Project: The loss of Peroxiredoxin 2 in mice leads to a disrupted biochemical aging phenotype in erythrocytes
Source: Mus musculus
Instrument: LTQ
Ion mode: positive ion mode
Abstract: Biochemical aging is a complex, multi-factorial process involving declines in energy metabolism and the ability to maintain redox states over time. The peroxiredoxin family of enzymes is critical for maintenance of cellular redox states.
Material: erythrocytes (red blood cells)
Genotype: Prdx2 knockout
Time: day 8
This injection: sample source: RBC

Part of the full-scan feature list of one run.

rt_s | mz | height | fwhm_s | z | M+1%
74 | 332.7 | 9.1e4 | 2 | 1 | 8
74 | 349.0 | 8.7e4 | 3 | 1 | 18
75 | 262.1 | 1.5e5 | 2 | 1 | 15
76 | 202.2 | 1.9e5 | 2 | 1 | 16
78 | 124.1 | 1.2e6 | 2 | 1 | 5
78 | 290.1 | 3.3e5 | 2 | 1 | 17
78 | 360.1 | 1.1e5 | 3 | 1 | 20
78 | 129.1 | 7.6e4 | 3 | - | -
78 | 107.1 | 5.8e5 | 3 | 1 | 4
78 | 138.9 | 2.8e5 | 3 | 1 | 8
79 | 130.1 | 7.4e4 | 2 | - | -
81 | 307.2 | 1.3e7 | 2 | 1 | 17
81 | 186.1 | 8.7e6 | 2 | 1 | 9
81 | 613.1 | 5.8e6 | 2 | 1 | 28
81 | 370.9 | 1.0e5 | 2 | 1 | 21
88 | 132.1 | 7.8e4 | 2 | - | -
90 | 138.2 | 1.0e5 | 2 | - | -
90 | 135.1 | 3.7e7 | 2 | 1 | 8
90 | 268.9 | 1.0e6 | 2 | 1 | 14
90 | 268.2 | 2.7e5 | 1 | - | -
90 | 195.0 | 7.8e4 | 3 | - | -
91 | 132.2 | 3.2e5 | 2 | - | -
97 | 169.1 | 1.1e5 | 9 | - | -
98 | 152.1 | 9.1e4 | 19 | - | -
99 | 182.1 | 8.6e4 | 2 | - | -
100 | 168.1 | 9.8e4 | 14 | - | -
100 | 100.2 | 9.7e4 | 2 | - | -
110 | 124.1 | 9.1e4 | 20 | - | -
110 | 195.9 | 1.3e5 | 42 | - | -
111 | 346.3 | 1.2e5 | 3 | - | -
111 | 174.1 | 1.9e7 | 2 | 1 | 9
111 | 173.3 | 1.3e6 | 2 | - | -
111 | 347.0 | 7.0e5 | 2 | 1 | 17
111 | 346.1 | 1.3e5 | 2 | - | -
112 | 172.2 | 1.0e5 | 2 | - | -
112 | 247.1 | 1.1e5 | 2 | 1 | 20
113 | 166.1 | 1.1e5 | 2 | - | -
114 | 100.1 | 7.6e4 | 2 | - | -
119 | 212.0 | 1.2e5 | 9 | - | -
119 | 226.1 | 1.1e5 | 2 | 1 | 17
123 | 220.1 | 1.4e5 | 2 | 1 | 12
133 | 418.4 | 2.4e5 | 2 | - | -
133 | 210.1 | 1.6e7 | 2 | 1 | 13
133 | 419.0 | 1.0e6 | 2 | 1 | 28
133 | 209.2 | 1.5e6 | 2 | - | -
136 | 270.0 | 1.5e5 | 2 | 1 | 14
137 | 130.2 | 8.9e5 | 8 | 1 | 11
139 | 240.1 | 7.8e4 | 4 | - | -
149 | 114.1 | 2.4e5 | 2 | 1 | 11
150 | 314.0 | 1.5e5 | 2 | 1 | 16
154 | 197.0 | 1.9e5 | 2 | - | -
154 | 198.0 | 7.5e4 | 4 | - | -
156 | 170.1 | 2.1e5 | 2 | 1 | 20
156 | 169.1 | 9.1e5 | 2 | - | -
156 | 191.1 | 1.5e5 | 2 | - | -
156 | 168.1 | 1.5e5 | 2 | - | -
157 | 185.1 | 9.8e6 | 2 | 1 | 10
157 | 368.8 | 2.5e6 | 2 | 1 | 15
157 | 201.9 | 2.3e6 | 2 | 1 | 10
157 | 207.1 | 5.4e5 | 2 | 1 | 11
157 | 390.9 | 4.6e5 | 2 | 1 | 21
157 | 201.2 | 3.2e5 | 2 | - | -
157 | 385.7 | 2.7e5 | 2 | - | -
157 | 605.9 | 9.6e4 | 2 | 1 | 47
158 | 368.0 | 6.4e5 | 3 | - | -
158 | 457.1 | 9.6e4 | 3 | - | -
161 | 344.1 | 7.3e4 | 3 | 1 | 19
161 | 358.1 | 1.4e5 | 2 | 1 | 17
162 | 195.9 | 9.4e4 | 6 | - | -
164 | 593.8 | 9.9e4 | 2 | - | -
164 | 200.1 | 4.3e7 | 2 | 1 | 10
164 | 202.0 | 1.4e7 | 2 | 1 | 10
164 | 398.7 | 6.6e5 | 2 | 1 | 33
164 | 400.7 | 4.6e5 | 2 | - | -
164 | 397.9 | 1.3e5 | 2 | - | -
164 | 593.4 | 1.0e5 | 2 | - | -
164 | 384.0 | 8.0e4 | 2 | 1 | 22
164 | 259.8 | 8.0e4 | 2 | - | -
164 | 402.8 | 7.2e4 | 2 | - | -
167 | 169.1 | 8.7e4 | 25 | - | -
171 | 388.1 | 9.6e4 | 2 | 1 | 22
172 | 402.2 | 9.5e4 | 2 | 1 | 21
177 | 244.0 | 9.7e6 | 2 | 1 | 14
177 | 246.0 | 8.8e6 | 2 | 1 | 9
177 | 488.6 | 2.3e5 | 2 | - | -
177 | 486.6 | 1.0e5 | 2 | - | -
177 | 490.5 | 7.8e4 | 2 | 1 | 12
179 | 197.1 | 1.3e5 | 2 | - | -
179 | 432.2 | 8.5e4 | 2 | 1 | 22
180 | 195.9 | 1.7e5 | 35 | - | -
180 | 446.1 | 8.3e4 | 2 | 1 | 21
186 | 299.1 | 7.9e5 | 2 | 1 | 17
186 | 561.1 | 1.2e5 | 3 | 1 | 28
187 | 476.2 | 8.0e4 | 2 | 1 | 8
190 | 234.0 | 6.7e6 | 2 | 1 | 10
190 | 454.9 | 6.7e5 | 2 | 1 | 20
190 | 239.1 | 4.8e5 | 2 | 1 | 12
190 | 449.5 | 2.5e5 | 1 | 1 | 14
190 | 561.1 | 8.8e4 | 2 | 1 | 40
190 | 275.9 | 8.2e4 | 2 | 1 | 24
